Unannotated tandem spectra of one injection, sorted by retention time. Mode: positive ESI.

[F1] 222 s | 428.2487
x=89.0623 intensity=4, x=133.0878 intensity=4, x=177.1205 intensity=2, x=196.0937 intensity=2, x=207.0611 intensity=2, x=218.1053 intensity=2, x=233.0794 intensity=3, x=240.1221 intensity=3, x=251.0890 intensity=3, x=277.1050 intensity=4, x=321.1332 intensity=2, x=394.1931 intensity=3, x=403.2262 intensity=2, x=403.7280 intensity=2, x=425.2382 intensity=13, x=425.7416 intensity=15, x=426.2383 intensity=3, x=428.2480 intensity=100

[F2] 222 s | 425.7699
x=89.0625 intensity=88, x=133.0885 intensity=83, x=144.0827 intensity=27, x=163.0319 intensity=25, x=177.1167 intensity=46, x=189.0501 intensity=24, x=196.0911 intensity=50, x=207.0614 intensity=30, x=218.1054 intensity=65, x=233.0784 intensity=60, x=240.1202 intensity=42, x=251.0885 intensity=75, x=262.1321 intensity=32, x=277.1077 intensity=61, x=321.1346 intensity=50, x=394.1943 intensity=86, x=403.2234 intensity=100, x=403.7270 intensity=61

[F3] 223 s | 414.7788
x=89.0619 intensity=96, x=124.0858 intensity=37, x=133.0886 intensity=100, x=134.0966 intensity=14, x=144.0831 intensity=16, x=146.0985 intensity=14, x=177.1175 intensity=47, x=199.0972 intensity=12, x=221.1442 intensity=16, x=287.1608 intensity=15

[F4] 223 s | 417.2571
x=89.0614 intensity=100, x=102.0707 intensity=12, x=133.0906 intensity=75, x=177.1198 intensity=57, x=287.1556 intensity=11

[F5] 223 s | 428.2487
x=89.0614 intensity=3, x=133.0899 intensity=8, x=174.0848 intensity=3, x=177.1195 intensity=5, x=181.0411 intensity=3, x=233.0779 intensity=4, x=240.1177 intensity=4, x=251.0849 intensity=3, x=306.1536 intensity=3, x=315.1684 intensity=3, x=321.1355 intensity=4, x=394.1892 intensity=11, x=395.1939 intensity=6, x=425.2358 intensity=13, x=425.7411 intensity=18, x=426.2414 intensity=8, x=426.7368 intensity=3, x=428.2489 intensity=100

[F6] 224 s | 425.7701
x=89.0624 intensity=51, x=133.0891 intensity=62, x=177.1193 intensity=34, x=196.0916 intensity=44, x=240.1174 intensity=38, x=277.1049 intensity=24, x=321.1299 intensity=37, x=394.1917 intensity=100, x=395.1944 intensity=32

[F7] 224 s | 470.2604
x=251.0917 intensity=4, x=277.1043 intensity=3, x=347.1427 intensity=3, x=391.2141 intensity=3, x=392.1769 intensity=3, x=402.1645 intensity=10, x=420.1733 intensity=51, x=421.1756 intensity=13, x=432.1409 intensity=3, x=435.2354 intensity=4, x=438.1841 intensity=27, x=439.1897 intensity=5, x=450.1485 intensity=4, x=463.2714 intensity=3, x=467.2515 intensity=16, x=467.7565 intensity=11, x=468.2501 intensity=5, x=470.2612 intensity=100

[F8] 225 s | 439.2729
x=73.0296 intensity=4, x=87.0458 intensity=7, x=89.0620 intensity=62, x=90.0656 intensity=5, x=102.0715 intensity=9, x=124.0845 intensity=6, x=133.0901 intensity=100, x=134.0933 intensity=5, x=144.0797 intensity=17, x=166.0950 intensity=6, x=177.1173 intensity=44, x=178.1233 intensity=6, x=221.1492 intensity=10, x=305.1721 intensity=4, x=347.1830 intensity=5, x=391.2160 intensity=6, x=435.2380 intensity=5, x=437.2502 intensity=4

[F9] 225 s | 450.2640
x=89.0621 intensity=3, x=133.0908 intensity=4, x=144.0828 intensity=2, x=166.0966 intensity=1, x=177.1194 intensity=2, x=196.0937 intensity=2, x=207.0612 intensity=2, x=218.1050 intensity=2, x=233.0784 intensity=2, x=240.1196 intensity=2, x=251.0902 intensity=3, x=277.1061 intensity=3, x=425.2459 intensity=2, x=425.7420 intensity=1, x=447.2556 intensity=17, x=447.7566 intensity=13, x=448.2569 intensity=6, x=450.2638 intensity=100

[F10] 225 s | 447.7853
x=89.0611 intensity=71, x=133.0906 intensity=100, x=144.0826 intensity=42, x=177.1181 intensity=69, x=196.0901 intensity=37, x=207.0609 intensity=36, x=218.1060 intensity=30, x=233.0792 intensity=60, x=240.1224 intensity=39, x=251.0920 intensity=52, x=262.1355 intensity=45, x=277.1044 intensity=50, x=284.1496 intensity=26, x=321.1362 intensity=26, x=409.1862 intensity=25, x=425.2401 intensity=61, x=425.7414 intensity=39, x=430.1202 intensity=30

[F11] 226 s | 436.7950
x=73.0303 intensity=8, x=87.0467 intensity=6, x=89.0621 intensity=65, x=102.0698 intensity=15, x=111.0756 intensity=5, x=124.0830 intensity=9, x=131.0724 intensity=9, x=133.0897 intensity=100, x=144.0816 intensity=27, x=177.1179 intensity=37, x=221.1465 intensity=9, x=243.1317 intensity=9, x=287.1560 intensity=9, x=331.1858 intensity=7, x=347.1817 intensity=6, x=375.2155 intensity=9, x=391.2125 intensity=7, x=435.2386 intensity=12

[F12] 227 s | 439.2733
x=87.0483 intensity=15, x=89.0617 intensity=100, x=90.0688 intensity=11, x=102.0705 intensity=10, x=133.0902 intensity=82, x=144.0818 intensity=14, x=177.1179 intensity=57, x=221.1454 intensity=17, x=375.2181 intensity=13, x=391.2165 intensity=9, x=419.2457 intensity=13

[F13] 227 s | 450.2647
x=89.0646 intensity=3, x=133.0898 intensity=8, x=144.0816 intensity=2, x=166.0973 intensity=2, x=177.1189 intensity=3, x=205.1001 intensity=1, x=233.0804 intensity=2, x=240.1236 intensity=2, x=251.0896 intensity=3, x=321.1370 intensity=2, x=412.1065 intensity=1, x=425.2385 intensity=3, x=430.3528 intensity=1, x=447.2559 intensity=19, x=447.7582 intensity=10, x=448.2571 intensity=9, x=448.7487 intensity=2, x=450.2644 intensity=100

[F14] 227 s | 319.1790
x=106.0683 intensity=8, x=120.0845 intensity=2, x=132.0864 intensity=3, x=134.0643 intensity=22, x=135.0721 intensity=9, x=136.0785 intensity=5, x=148.0804 intensity=100, x=149.0860 intensity=13, x=150.0923 intensity=3, x=166.0922 intensity=58, x=167.0970 intensity=7, x=176.0766 intensity=16, x=177.0829 intensity=4, x=194.0890 intensity=62, x=195.0913 intensity=5, x=231.1612 intensity=3, x=259.1551 intensity=6, x=273.1725 intensity=3

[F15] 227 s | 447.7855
x=73.0309 intensity=21, x=89.0631 intensity=77, x=102.0715 intensity=40, x=103.0407 intensity=17, x=124.0835 intensity=28, x=133.0906 intensity=100, x=155.1059 intensity=18, x=177.1188 intensity=35, x=221.1453 intensity=14, x=233.0803 intensity=24, x=240.1187 intensity=19, x=251.0909 intensity=23, x=277.1069 intensity=29, x=375.1523 intensity=13, x=414.1276 intensity=17, x=425.2453 intensity=12, x=430.1258 intensity=16, x=445.2325 intensity=14

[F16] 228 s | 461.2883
x=73.0297 intensity=5, x=80.0563 intensity=5, x=87.0468 intensity=8, x=89.0625 intensity=71, x=90.0647 intensity=5, x=102.0708 intensity=13, x=124.0854 intensity=6, x=133.0903 intensity=100, x=134.0931 intensity=9, x=144.0816 intensity=20, x=166.0976 intensity=7, x=177.1187 intensity=50, x=178.1210 intensity=6, x=188.1087 intensity=5, x=221.1469 intensity=9, x=331.1859 intensity=5, x=391.2165 intensity=5, x=435.2401 intensity=5

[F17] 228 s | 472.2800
x=89.0625 intensity=2, x=133.0907 intensity=3, x=144.0819 intensity=2, x=166.0976 intensity=1, x=177.1196 intensity=2, x=196.0930 intensity=1, x=207.0633 intensity=1, x=218.1081 intensity=1, x=233.0773 intensity=1, x=240.1230 intensity=1, x=251.0905 intensity=1, x=277.1084 intensity=1, x=447.2580 intensity=1, x=469.2711 intensity=16, x=469.7733 intensity=11, x=470.2729 intensity=4, x=470.7702 intensity=1, x=472.2796 intensity=100

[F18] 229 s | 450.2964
x=58.0456 intensity=8, x=73.0306 intensity=29, x=80.0573 intensity=19, x=87.0463 intensity=14, x=89.0625 intensity=85, x=90.0666 intensity=6, x=102.0707 intensity=51, x=111.0789 intensity=6, x=124.0846 intensity=29, x=133.0903 intensity=100, x=134.0957 intensity=11, x=146.0992 intensity=7, x=175.1033 intensity=8, x=177.1174 intensity=32, x=412.1159 intensity=7, x=430.1242 intensity=8, x=447.2553 intensity=19, x=448.2468 intensity=6

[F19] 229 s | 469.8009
x=89.0630 intensity=100, x=133.0907 intensity=91, x=144.0831 intensity=35, x=177.1207 intensity=64, x=207.0636 intensity=26, x=218.1077 intensity=24, x=221.1502 intensity=27, x=233.0821 intensity=26, x=240.1225 intensity=28, x=251.0893 intensity=59, x=262.1366 intensity=39, x=277.1091 intensity=65, x=321.1353 intensity=19, x=432.1385 intensity=45, x=447.2555 intensity=61, x=448.2560 intensity=19, x=450.1495 intensity=78, x=451.1507 intensity=20

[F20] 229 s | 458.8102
x=87.0464 intensity=7, x=89.0625 intensity=72, x=102.0708 intensity=10, x=111.0775 intensity=7, x=124.0855 intensity=18, x=133.0909 intensity=100, x=134.0931 intensity=11, x=144.0829 intensity=17, x=177.1189 intensity=35, x=178.1238 intensity=8, x=305.1733 intensity=7, x=331.1924 intensity=7, x=435.2416 intensity=7, x=437.2647 intensity=7, x=457.2498 intensity=7

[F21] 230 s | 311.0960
x=92.0525 intensity=7, x=108.0483 intensity=36, x=109.0509 intensity=2, x=127.0536 intensity=3, x=141.0581 intensity=4, x=154.0671 intensity=11, x=155.0748 intensity=6, x=156.0178 intensity=33, x=156.0831 intensity=100, x=157.0559 intensity=3, x=157.0863 intensity=6, x=173.0653 intensity=8, x=218.0331 intensity=8, x=230.0903 intensity=5, x=245.1149 intensity=10, x=311.0959 intensity=16

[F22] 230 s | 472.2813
x=73.0307 intensity=3, x=80.0576 intensity=4, x=87.0457 intensity=5, x=89.0626 intensity=18, x=102.0711 intensity=8, x=124.0859 intensity=6, x=133.0918 intensity=27, x=134.0909 intensity=4, x=144.0871 intensity=3, x=146.0994 intensity=4, x=155.1053 intensity=3, x=177.1208 intensity=8, x=196.0923 intensity=3, x=447.2623 intensity=2, x=469.2750 intensity=16, x=469.7782 intensity=13, x=470.2668 intensity=9, x=472.2820 intensity=100

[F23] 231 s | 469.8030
x=58.0446 intensity=15, x=73.0305 intensity=10, x=80.0575 intensity=14, x=87.0489 intensity=11, x=89.0631 intensity=57, x=102.0720 intensity=35, x=124.0860 intensity=20, x=131.0751 intensity=7, x=133.0909 intensity=100, x=146.0997 intensity=11, x=155.1036 intensity=8, x=156.0809 intensity=7, x=177.1178 intensity=19, x=344.1901 intensity=42, x=345.1955 intensity=9, x=432.1389 intensity=8, x=450.1504 intensity=7, x=451.1621 intensity=8

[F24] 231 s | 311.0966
x=92.0527 intensity=8, x=108.0483 intensity=40, x=109.0514 intensity=2, x=127.0559 intensity=4, x=141.0581 intensity=6, x=154.0676 intensity=13, x=155.0746 intensity=8, x=156.0178 intensity=35, x=156.0834 intensity=100, x=157.0210 intensity=2, x=157.0560 intensity=3, x=157.0865 intensity=6, x=173.0657 intensity=8, x=218.0330 intensity=8, x=230.0901 intensity=4, x=245.1155 intensity=9, x=311.0967 intensity=15

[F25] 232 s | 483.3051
x=87.0471 intensity=4, x=89.0625 intensity=58, x=102.0710 intensity=10, x=124.0853 intensity=6, x=133.0910 intensity=100, x=134.0952 intensity=9, x=144.0832 intensity=20, x=166.0955 intensity=6, x=177.1193 intensity=50, x=178.1250 intensity=7, x=221.1486 intensity=8, x=305.1722 intensity=6, x=375.2148 intensity=5, x=391.2181 intensity=4, x=419.2439 intensity=5, x=435.2470 intensity=6, x=463.2784 intensity=4, x=481.2809 intensity=4

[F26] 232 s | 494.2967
x=89.0628 intensity=3, x=133.0909 intensity=3, x=144.0826 intensity=2, x=166.0993 intensity=1, x=177.1201 intensity=3, x=240.1241 intensity=1, x=251.0924 intensity=1, x=262.1377 intensity=1, x=277.1107 intensity=1, x=396.3453 intensity=1, x=398.3616 intensity=1, x=469.2723 intensity=1, x=469.7766 intensity=1, x=491.2890 intensity=11, x=491.7891 intensity=9, x=492.2866 intensity=4, x=492.7870 intensity=1, x=494.2968 intensity=100

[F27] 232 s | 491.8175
x=89.0625 intensity=100, x=133.0918 intensity=96, x=144.0834 intensity=30, x=166.0985 intensity=18, x=177.1212 intensity=89, x=196.0929 intensity=18, x=207.0666 intensity=25, x=218.1075 intensity=27, x=221.1508 intensity=16, x=233.0852 intensity=23, x=251.0925 intensity=29, x=262.1371 intensity=24, x=277.1059 intensity=30, x=321.1367 intensity=34, x=396.3445 intensity=15, x=419.2490 intensity=22, x=469.2714 intensity=48, x=469.7759 intensity=22

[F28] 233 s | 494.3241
x=58.0463 intensity=8, x=73.0317 intensity=10, x=80.0575 intensity=18, x=87.0475 intensity=10, x=89.0627 intensity=66, x=90.0662 intensity=5, x=102.0725 intensity=29, x=124.0861 intensity=34, x=133.0915 intensity=100, x=134.0935 intensity=11, x=146.0992 intensity=12, x=155.1055 intensity=8, x=177.1199 intensity=33, x=398.3619 intensity=8, x=491.2847 intensity=19, x=491.7896 intensity=18, x=492.2867 intensity=18, x=492.7857 intensity=7

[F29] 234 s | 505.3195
x=80.0573 intensity=5, x=87.0469 intensity=8, x=89.0631 intensity=74, x=102.0712 intensity=9, x=124.0841 intensity=12, x=133.0912 intensity=100, x=134.0924 intensity=10, x=144.0829 intensity=40, x=155.1053 intensity=7, x=166.0976 intensity=20, x=177.1203 intensity=62, x=178.1234 intensity=11, x=221.1489 intensity=15, x=243.1350 intensity=6, x=287.1592 intensity=8, x=331.1895 intensity=6, x=349.2017 intensity=7, x=375.2173 intensity=6

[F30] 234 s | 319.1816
x=106.0687 intensity=4, x=107.0774 intensity=3, x=120.0859 intensity=4, x=124.0820 intensity=3, x=132.0861 intensity=6, x=133.0945 intensity=3, x=134.0656 intensity=12, x=135.0725 intensity=6, x=136.0815 intensity=4, x=148.0813 intensity=100, x=149.0873 intensity=14, x=150.0959 intensity=2, x=166.0938 intensity=46, x=167.0964 intensity=3, x=176.0790 intensity=18, x=194.0909 intensity=57, x=195.0936 intensity=8, x=259.1561 intensity=4

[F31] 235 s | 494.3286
x=58.0449 intensity=6, x=73.0318 intensity=22, x=80.0573 intensity=21, x=87.0484 intensity=12, x=89.0633 intensity=89, x=102.0716 intensity=32, x=124.0869 intensity=33, x=133.0910 intensity=100, x=134.0945 intensity=10, x=144.0826 intensity=6, x=146.0998 intensity=8, x=155.1055 intensity=9, x=177.1205 intensity=24, x=474.3826 intensity=45, x=475.3907 intensity=8, x=491.2844 intensity=11, x=491.7869 intensity=13, x=492.2838 intensity=9

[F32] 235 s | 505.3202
x=89.0633 intensity=64, x=102.0732 intensity=7, x=124.0851 intensity=8, x=133.0917 intensity=100, x=134.0948 intensity=8, x=144.0835 intensity=30, x=166.0960 intensity=15, x=177.1208 intensity=44, x=221.1496 intensity=15, x=243.1337 intensity=6, x=265.1834 intensity=7, x=287.1605 intensity=7, x=305.1730 intensity=6, x=331.1900 intensity=7, x=391.2184 intensity=9, x=435.2407 intensity=8, x=463.2783 intensity=7, x=479.2721 intensity=6

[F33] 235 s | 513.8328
x=73.0319 intensity=16, x=80.0565 intensity=13, x=87.0465 intensity=10, x=89.0630 intensity=75, x=102.0719 intensity=56, x=124.0855 intensity=43, x=133.0914 intensity=100, x=144.0823 intensity=12, x=146.0988 intensity=17, x=155.1072 intensity=10, x=166.0964 intensity=12, x=177.1200 intensity=49, x=218.1104 intensity=7, x=221.1486 intensity=7, x=396.3446 intensity=7, x=414.3622 intensity=26, x=415.3600 intensity=8, x=491.2823 intensity=7

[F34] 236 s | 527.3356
x=80.0578 intensity=5, x=87.0475 intensity=5, x=89.0632 intensity=67, x=102.0721 intensity=9, x=124.0860 intensity=8, x=131.0746 intensity=7, x=133.0917 intensity=100, x=134.0959 intensity=8, x=144.0835 intensity=25, x=166.0985 intensity=18, x=177.1203 intensity=43, x=178.1248 intensity=6, x=199.1047 intensity=6, x=221.1497 intensity=13, x=331.1918 intensity=5, x=375.2174 intensity=5, x=479.2715 intensity=4, x=525.3181 intensity=6

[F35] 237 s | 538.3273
x=89.0632 intensity=2, x=133.0917 intensity=2, x=144.0838 intensity=2, x=166.0980 intensity=1, x=177.1193 intensity=2, x=188.1109 intensity=1, x=277.1093 intensity=1, x=513.3046 intensity=1, x=535.3172 intensity=8, x=535.8199 intensity=6, x=536.3204 intensity=3, x=536.8229 intensity=1, x=538.3274 intensity=100

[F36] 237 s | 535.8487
x=87.0456 intensity=9, x=89.0639 intensity=58, x=133.0913 intensity=100, x=134.0965 intensity=9, x=144.0830 intensity=53, x=166.0975 intensity=37, x=175.1051 intensity=9, x=177.1208 intensity=86, x=188.1111 intensity=12, x=218.1092 intensity=14, x=221.1492 intensity=21, x=233.0812 intensity=10, x=240.1235 intensity=28, x=251.0930 intensity=13, x=277.1107 intensity=22, x=321.1362 intensity=11, x=513.3023 intensity=14, x=513.8044 intensity=9

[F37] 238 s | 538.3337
x=73.0315 intensity=6, x=80.0574 intensity=4, x=87.0493 intensity=2, x=89.0637 intensity=17, x=102.0715 intensity=13, x=111.0766 intensity=1, x=124.0860 intensity=9, x=133.0925 intensity=36, x=134.0968 intensity=2, x=144.0834 intensity=2, x=146.1005 intensity=3, x=155.1056 intensity=5, x=177.1211 intensity=11, x=221.1497 intensity=2, x=535.3190 intensity=7, x=535.8229 intensity=5, x=536.3241 intensity=2, x=538.3282 intensity=100

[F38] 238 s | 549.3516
x=87.0482 intensity=7, x=89.0634 intensity=57, x=102.0712 intensity=9, x=124.0868 intensity=8, x=133.0916 intensity=100, x=134.0972 intensity=8, x=144.0834 intensity=39, x=166.0984 intensity=20, x=177.1208 intensity=63, x=178.1239 intensity=6, x=188.1112 intensity=9, x=199.1052 intensity=5, x=221.1495 intensity=15, x=287.1604 intensity=5, x=331.1914 intensity=5, x=419.2498 intensity=5, x=435.2434 intensity=5, x=523.3023 intensity=6

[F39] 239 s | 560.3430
x=89.0634 intensity=1, x=133.0919 intensity=2, x=144.0835 intensity=2, x=166.0984 intensity=1, x=177.1207 intensity=1, x=557.3343 intensity=6, x=557.8355 intensity=4, x=558.3365 intensity=2, x=560.3429 intensity=100

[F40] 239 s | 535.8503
x=58.0459 intensity=4, x=73.0311 intensity=19, x=80.0578 intensity=18, x=87.0476 intensity=10, x=89.0636 intensity=78, x=90.0671 intensity=4, x=102.0722 intensity=52, x=107.0747 intensity=3, x=111.0788 intensity=7, x=117.0944 intensity=3, x=124.0860 intensity=36, x=131.0737 intensity=3, x=133.0915 intensity=100, x=146.1002 intensity=18, x=155.1074 intensity=16, x=177.1209 intensity=34, x=532.6422 intensity=4, x=532.9873 intensity=5

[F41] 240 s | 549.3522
x=80.0568 intensity=7, x=87.0491 intensity=8, x=89.0640 intensity=52, x=124.0863 intensity=11, x=131.0772 intensity=6, x=133.0921 intensity=100, x=134.0964 intensity=12, x=144.0838 intensity=50, x=166.0987 intensity=24, x=175.1039 intensity=6, x=177.1213 intensity=63, x=178.1273 intensity=8, x=188.1153 intensity=6, x=221.1511 intensity=24, x=283.1934 intensity=6, x=437.2680 intensity=7, x=481.2869 intensity=8, x=525.3217 intensity=6

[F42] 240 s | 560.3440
x=80.0588 intensity=2, x=87.0484 intensity=1, x=89.0638 intensity=7, x=102.0722 intensity=3, x=111.0776 intensity=1, x=124.0867 intensity=3, x=133.0920 intensity=11, x=134.0968 intensity=1, x=144.0839 intensity=2, x=146.1014 intensity=2, x=155.1071 intensity=2, x=177.1216 intensity=6, x=210.1271 intensity=1, x=221.1521 intensity=1, x=557.3353 intensity=7, x=557.8368 intensity=4, x=558.3336 intensity=2, x=560.3439 intensity=100

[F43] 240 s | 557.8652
x=73.0313 intensity=5, x=80.0580 intensity=11, x=87.0478 intensity=9, x=89.0634 intensity=48, x=102.0719 intensity=32, x=111.0767 intensity=4, x=124.0863 intensity=36, x=131.0783 intensity=4, x=133.0924 intensity=100, x=134.0970 intensity=4, x=144.0843 intensity=13, x=146.1024 intensity=10, x=155.1074 intensity=9, x=166.0985 intensity=5, x=168.1169 intensity=4, x=177.1209 intensity=41, x=199.1312 intensity=4, x=221.1524 intensity=6

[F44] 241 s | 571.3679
x=87.0485 intensity=5, x=89.0639 intensity=66, x=102.0725 intensity=7, x=124.0872 intensity=10, x=131.0754 intensity=7, x=133.0926 intensity=100, x=134.0951 intensity=10, x=144.0846 intensity=42, x=166.0979 intensity=18, x=175.1056 intensity=4, x=177.1215 intensity=58, x=178.1264 intensity=6, x=188.1139 intensity=8, x=221.1510 intensity=19, x=331.1923 intensity=5, x=391.2195 intensity=5, x=435.2467 intensity=5, x=568.3372 intensity=5

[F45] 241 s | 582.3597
x=89.0631 intensity=1, x=133.0921 intensity=2, x=144.0837 intensity=2, x=166.0989 intensity=1, x=177.1220 intensity=2, x=188.1144 intensity=1, x=221.1510 intensity=1, x=579.3505 intensity=6, x=579.8517 intensity=4, x=580.3547 intensity=2, x=580.8566 intensity=1, x=582.3599 intensity=100

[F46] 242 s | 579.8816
x=87.0479 intensity=9, x=89.0640 intensity=43, x=102.0725 intensity=7, x=133.0921 intensity=100, x=144.0848 intensity=59, x=166.0994 intensity=41, x=177.1216 intensity=60, x=188.1143 intensity=11, x=221.1523 intensity=27, x=240.1245 intensity=6, x=251.0979 intensity=7, x=265.1772 intensity=6, x=283.1897 intensity=6, x=523.3021 intensity=6, x=557.3319 intensity=8, x=567.3302 intensity=6

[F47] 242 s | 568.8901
x=89.0637 intensity=72, x=102.0716 intensity=9, x=124.0864 intensity=13, x=130.0720 intensity=8, x=131.0768 intensity=8, x=133.0927 intensity=100, x=144.0845 intensity=39, x=155.1067 intensity=12, x=166.0994 intensity=17, x=175.1075 intensity=6, x=177.1218 intensity=51, x=188.1134 intensity=11, x=210.1281 intensity=6, x=221.1499 intensity=12, x=317.1304 intensity=10, x=375.2190 intensity=7, x=523.3036 intensity=9, x=567.3348 intensity=17

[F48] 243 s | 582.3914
x=58.0456 intensity=5, x=73.0329 intensity=10, x=80.0585 intensity=14, x=87.0480 intensity=11, x=89.0641 intensity=61, x=102.0728 intensity=36, x=111.0780 intensity=5, x=124.0870 intensity=31, x=131.0762 intensity=5, x=133.0928 intensity=100, x=134.0975 intensity=5, x=144.0837 intensity=5, x=146.1013 intensity=13, x=155.1076 intensity=14, x=177.1226 intensity=37, x=221.1529 intensity=6, x=579.3530 intensity=14, x=579.8547 intensity=10

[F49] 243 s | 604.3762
x=89.0644 intensity=1, x=133.0928 intensity=2, x=144.0848 intensity=2, x=166.0995 intensity=1, x=177.1223 intensity=1, x=188.1147 intensity=1, x=221.1523 intensity=1, x=601.3664 intensity=6, x=601.8693 intensity=3, x=602.3712 intensity=1, x=602.8716 intensity=1, x=604.3759 intensity=100

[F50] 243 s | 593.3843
x=89.0636 intensity=55, x=102.0730 intensity=11, x=124.0872 intensity=15, x=131.0769 intensity=5, x=133.0929 intensity=100, x=134.0967 intensity=10, x=144.0846 intensity=56, x=146.1021 intensity=5, x=155.1070 intensity=7, x=166.0986 intensity=29, x=177.1222 intensity=65, x=178.1262 intensity=7, x=188.1147 intensity=15, x=221.1516 intensity=21, x=343.1883 intensity=10, x=344.1935 intensity=5, x=435.2477 intensity=5, x=590.3522 intensity=6

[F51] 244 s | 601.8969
x=89.0643 intensity=56, x=124.0897 intensity=7, x=133.0931 intensity=100, x=134.0958 intensity=9, x=144.0844 intensity=64, x=166.0992 intensity=65, x=177.1222 intensity=72, x=178.1281 intensity=8, x=188.1138 intensity=35, x=210.1302 intensity=16, x=218.1122 intensity=7, x=221.1520 intensity=30, x=277.1139 intensity=8, x=283.1910 intensity=6, x=305.1784 intensity=6, x=481.2954 intensity=7, x=579.3489 intensity=7

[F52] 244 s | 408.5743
x=89.0642 intensity=19, x=133.0930 intensity=17, x=145.0246 intensity=19, x=161.0750 intensity=25, x=163.0374 intensity=39, x=174.0836 intensity=47, x=183.0912 intensity=26, x=189.0548 intensity=25, x=196.0971 intensity=53, x=207.0663 intensity=100, x=218.1101 intensity=32, x=225.0759 intensity=17, x=233.0838 intensity=87, x=240.1265 intensity=44, x=251.0942 intensity=92, x=262.1413 intensity=21, x=277.1133 intensity=77, x=321.1407 intensity=21

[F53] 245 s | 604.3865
x=73.0334 intensity=6, x=80.0590 intensity=10, x=87.0487 intensity=9, x=89.0640 intensity=45, x=102.0730 intensity=23, x=111.0788 intensity=4, x=124.0873 intensity=30, x=131.0777 intensity=5, x=133.0930 intensity=100, x=134.0965 intensity=8, x=144.0859 intensity=5, x=146.1026 intensity=12, x=155.1089 intensity=16, x=177.1223 intensity=36, x=221.1518 intensity=6, x=601.3688 intensity=10, x=601.8702 intensity=5, x=602.3738 intensity=4

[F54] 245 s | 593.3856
x=89.0643 intensity=11, x=133.0921 intensity=18, x=144.0841 intensity=8, x=166.1017 intensity=3, x=177.1225 intensity=12, x=188.1155 intensity=3, x=221.1530 intensity=4, x=343.1353 intensity=3, x=343.1868 intensity=100, x=344.1930 intensity=22, x=345.1961 intensity=6, x=466.2638 intensity=8, x=467.2713 intensity=9, x=468.2749 intensity=4, x=469.2819 intensity=3, x=590.3562 intensity=5, x=591.3575 intensity=33, x=591.6948 intensity=16

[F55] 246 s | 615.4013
x=87.0489 intensity=6, x=89.0647 intensity=51, x=102.0732 intensity=10, x=122.0695 intensity=8, x=124.0880 intensity=9, x=133.0933 intensity=100, x=134.0982 intensity=7, x=144.0855 intensity=45, x=146.1010 intensity=7, x=155.1074 intensity=10, x=166.1002 intensity=24, x=175.1061 intensity=5, x=177.1231 intensity=57, x=178.1243 intensity=8, x=188.1146 intensity=9, x=221.1525 intensity=22, x=612.3696 intensity=6, x=613.3794 intensity=6

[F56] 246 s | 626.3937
x=89.0645 intensity=5, x=102.0738 intensity=4, x=124.0882 intensity=3, x=133.0933 intensity=16, x=134.0950 intensity=1, x=144.0848 intensity=3, x=146.1031 intensity=2, x=155.1075 intensity=2, x=177.1230 intensity=6, x=221.1534 intensity=1, x=541.0483 intensity=2, x=622.0717 intensity=1, x=623.0754 intensity=23, x=623.3860 intensity=4, x=623.8842 intensity=4, x=624.0765 intensity=6, x=624.3849 intensity=1, x=626.3928 intensity=100

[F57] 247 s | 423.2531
x=58.0453 intensity=16, x=89.0643 intensity=43, x=124.0868 intensity=21, x=133.0933 intensity=51, x=144.0852 intensity=18, x=146.1026 intensity=12, x=174.0826 intensity=14, x=177.1234 intensity=25, x=196.0964 intensity=14, x=207.0652 intensity=16, x=221.1509 intensity=11, x=233.0833 intensity=18, x=251.0973 intensity=26, x=277.1124 intensity=33, x=284.1597 intensity=10, x=349.2118 intensity=12, x=393.2390 intensity=16, x=423.2543 intensity=100

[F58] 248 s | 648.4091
x=89.0640 intensity=2, x=133.0940 intensity=3, x=144.0849 intensity=2, x=166.1003 intensity=2, x=177.1223 intensity=2, x=188.1156 intensity=1, x=221.1515 intensity=1, x=645.3978 intensity=5, x=645.8993 intensity=3, x=646.3994 intensity=1, x=646.9038 intensity=1, x=648.4083 intensity=100

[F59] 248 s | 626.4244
x=80.0584 intensity=4, x=87.0482 intensity=6, x=89.0643 intensity=22, x=102.0732 intensity=15, x=124.0880 intensity=17, x=133.0937 intensity=47, x=144.0845 intensity=3, x=146.1030 intensity=7, x=155.1075 intensity=8, x=177.1237 intensity=20, x=478.0179 intensity=3, x=541.0463 intensity=10, x=559.0562 intensity=4, x=622.0704 intensity=5, x=623.0754 intensity=100, x=623.3807 intensity=5, x=624.0792 intensity=23, x=624.3884 intensity=3

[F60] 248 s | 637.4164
x=89.0647 intensity=65, x=102.0717 intensity=7, x=124.0874 intensity=12, x=131.0794 intensity=6, x=133.0930 intensity=100, x=134.0982 intensity=7, x=144.0853 intensity=50, x=155.1082 intensity=6, x=166.1000 intensity=31, x=175.1068 intensity=5, x=177.1226 intensity=65, x=178.1277 intensity=7, x=188.1153 intensity=13, x=221.1522 intensity=13, x=265.1818 intensity=5, x=287.1645 intensity=5, x=309.2115 intensity=7, x=634.3861 intensity=8

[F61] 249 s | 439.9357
x=73.0317 intensity=14, x=80.0599 intensity=15, x=87.0490 intensity=12, x=89.0641 intensity=73, x=102.0724 intensity=37, x=124.0888 intensity=19, x=133.0935 intensity=100, x=144.0854 intensity=25, x=146.1006 intensity=14, x=177.1234 intensity=56, x=233.0822 intensity=15, x=277.1150 intensity=16, x=349.2047 intensity=13, x=393.2350 intensity=16, x=437.2693 intensity=40, x=437.9323 intensity=58, x=438.2652 intensity=33, x=439.9348 intensity=21

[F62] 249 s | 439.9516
x=73.0329 intensity=13, x=80.0568 intensity=12, x=87.0475 intensity=9, x=89.0639 intensity=72, x=102.0713 intensity=30, x=124.0873 intensity=35, x=133.0922 intensity=100, x=144.0832 intensity=9, x=146.1007 intensity=15, x=177.1205 intensity=34, x=218.1129 intensity=7, x=221.1497 intensity=8, x=305.1772 intensity=8, x=349.2052 intensity=10, x=393.2300 intensity=22, x=437.2639 intensity=18, x=437.9232 intensity=18, x=438.2568 intensity=24

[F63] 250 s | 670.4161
x=89.0636 intensity=1, x=133.0916 intensity=3, x=144.0845 intensity=2, x=166.0981 intensity=1, x=177.1217 intensity=2, x=188.1132 intensity=1, x=221.1491 intensity=1, x=667.4062 intensity=5, x=667.9110 intensity=3, x=668.4091 intensity=2, x=670.4160 intensity=100

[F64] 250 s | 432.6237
x=58.0451 intensity=8, x=73.0311 intensity=12, x=80.0575 intensity=7, x=87.0509 intensity=5, x=89.0637 intensity=27, x=102.0718 intensity=6, x=124.0864 intensity=8, x=128.0769 intensity=18, x=133.0920 intensity=26, x=152.0677 intensity=3, x=161.1426 intensity=5, x=173.1392 intensity=2, x=177.1236 intensity=6, x=218.1084 intensity=3, x=251.0927 intensity=4, x=273.2348 intensity=3, x=430.3582 intensity=100, x=430.4231 intensity=3

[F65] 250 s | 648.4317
x=73.0307 intensity=7, x=80.0577 intensity=13, x=87.0473 intensity=8, x=89.0637 intensity=63, x=102.0731 intensity=26, x=117.0958 intensity=5, x=124.0861 intensity=39, x=133.0918 intensity=100, x=134.0948 intensity=7, x=146.1015 intensity=19, x=155.1075 intensity=16, x=175.1047 intensity=6, x=177.1216 intensity=33, x=199.1360 intensity=6, x=221.1482 intensity=10, x=645.3908 intensity=8, x=645.8930 intensity=6, x=646.3930 intensity=5

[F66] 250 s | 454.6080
x=80.0579 intensity=23, x=89.0635 intensity=81, x=102.0732 intensity=26, x=124.0867 intensity=32, x=133.0921 intensity=100, x=144.0851 intensity=14, x=146.1000 intensity=16, x=177.1209 intensity=48, x=207.0677 intensity=10, x=218.1109 intensity=9, x=221.1471 intensity=13, x=233.0835 intensity=10, x=251.0927 intensity=19, x=277.1112 intensity=17, x=349.2040 intensity=10, x=393.2318 intensity=18, x=437.2637 intensity=19, x=452.9349 intensity=64

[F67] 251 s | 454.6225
x=58.0439 intensity=14, x=73.0308 intensity=23, x=80.0571 intensity=15, x=87.0465 intensity=12, x=89.0624 intensity=80, x=102.0710 intensity=28, x=124.0839 intensity=29, x=133.0900 intensity=100, x=134.0950 intensity=9, x=144.0804 intensity=14, x=146.1005 intensity=12, x=161.0720 intensity=8, x=177.1182 intensity=49, x=221.1463 intensity=14, x=349.2018 intensity=18, x=393.2321 intensity=20, x=437.2589 intensity=26, x=452.9290 intensity=25

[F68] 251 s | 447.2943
x=89.0625 intensity=5, x=102.0710 intensity=2, x=128.0746 intensity=14, x=133.0902 intensity=5, x=161.1385 intensity=3, x=273.2342 intensity=3, x=430.3521 intensity=100, x=431.3560 intensity=28, x=432.3566 intensity=3

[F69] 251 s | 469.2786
x=89.0629 intensity=19, x=133.0908 intensity=18, x=144.0824 intensity=9, x=147.0438 intensity=5, x=166.0948 intensity=6, x=177.1198 intensity=15, x=189.0516 intensity=7, x=207.0630 intensity=11, x=218.1091 intensity=6, x=233.0784 intensity=12, x=240.1206 intensity=6, x=251.0907 intensity=16, x=262.1374 intensity=5, x=277.1086 intensity=19, x=284.1526 intensity=6, x=345.1627 intensity=6, x=467.2716 intensity=100, x=469.2790 intensity=80

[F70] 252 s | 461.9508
x=89.0624 intensity=63, x=102.0701 intensity=25, x=124.0845 intensity=16, x=126.0493 intensity=11, x=133.0908 intensity=100, x=139.0561 intensity=21, x=144.0815 intensity=21, x=152.0639 intensity=24, x=161.0696 intensity=17, x=174.0797 intensity=27, x=177.1192 intensity=46, x=196.0932 intensity=16, x=207.0619 intensity=15, x=218.1089 intensity=14, x=221.1485 intensity=10, x=233.0798 intensity=14, x=251.0909 intensity=14, x=277.1077 intensity=11

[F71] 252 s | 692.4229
x=80.0570 intensity=1, x=89.0629 intensity=5, x=102.0730 intensity=2, x=124.0848 intensity=3, x=131.0742 intensity=1, x=133.0906 intensity=16, x=134.0919 intensity=1, x=144.0834 intensity=3, x=146.0994 intensity=2, x=155.1063 intensity=2, x=166.0960 intensity=2, x=177.1188 intensity=7, x=188.1101 intensity=1, x=221.1485 intensity=3, x=689.4122 intensity=5, x=689.9144 intensity=4, x=690.4177 intensity=2, x=692.4219 intensity=100

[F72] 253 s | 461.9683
x=58.0446 intensity=13, x=73.0312 intensity=20, x=80.0570 intensity=17, x=87.0461 intensity=12, x=89.0622 intensity=74, x=90.0664 intensity=5, x=102.0705 intensity=40, x=117.0932 intensity=5, x=124.0841 intensity=26, x=131.0701 intensity=5, x=133.0897 intensity=100, x=134.0950 intensity=7, x=146.0964 intensity=11, x=155.1055 intensity=6, x=177.1179 intensity=25, x=218.1064 intensity=5, x=221.1481 intensity=5, x=251.0925 intensity=5

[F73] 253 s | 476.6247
x=89.0620 intensity=60, x=102.0707 intensity=16, x=131.0697 intensity=13, x=133.0897 intensity=100, x=137.0676 intensity=14, x=139.0558 intensity=22, x=144.0810 intensity=45, x=152.0643 intensity=33, x=161.0694 intensity=17, x=166.0945 intensity=30, x=174.0785 intensity=29, x=177.1182 intensity=60, x=188.1093 intensity=13, x=196.0933 intensity=27, x=221.1455 intensity=17, x=240.1216 intensity=19, x=251.0885 intensity=17, x=277.1080 intensity=17

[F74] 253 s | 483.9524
x=89.0623 intensity=14, x=102.0708 intensity=5, x=124.0833 intensity=5, x=133.0897 intensity=27, x=144.0812 intensity=14, x=166.0944 intensity=5, x=177.1190 intensity=15, x=189.0496 intensity=5, x=196.0918 intensity=5, x=207.0612 intensity=7, x=233.0775 intensity=10, x=251.0901 intensity=11, x=262.1353 intensity=4, x=277.1062 intensity=7, x=467.2700 intensity=5, x=481.9452 intensity=100, x=482.2805 intensity=67, x=483.9524 intensity=96

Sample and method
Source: Homo sapiens
Acquired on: impact
Sample: clinical group: ulcerative colitis; treatment: surgery (ileocolonic resection or colectomy); material: feces
Title: SEED Grants - IBD Fecal
Tags: GNPS, IBD, Fecal, Metabolomics
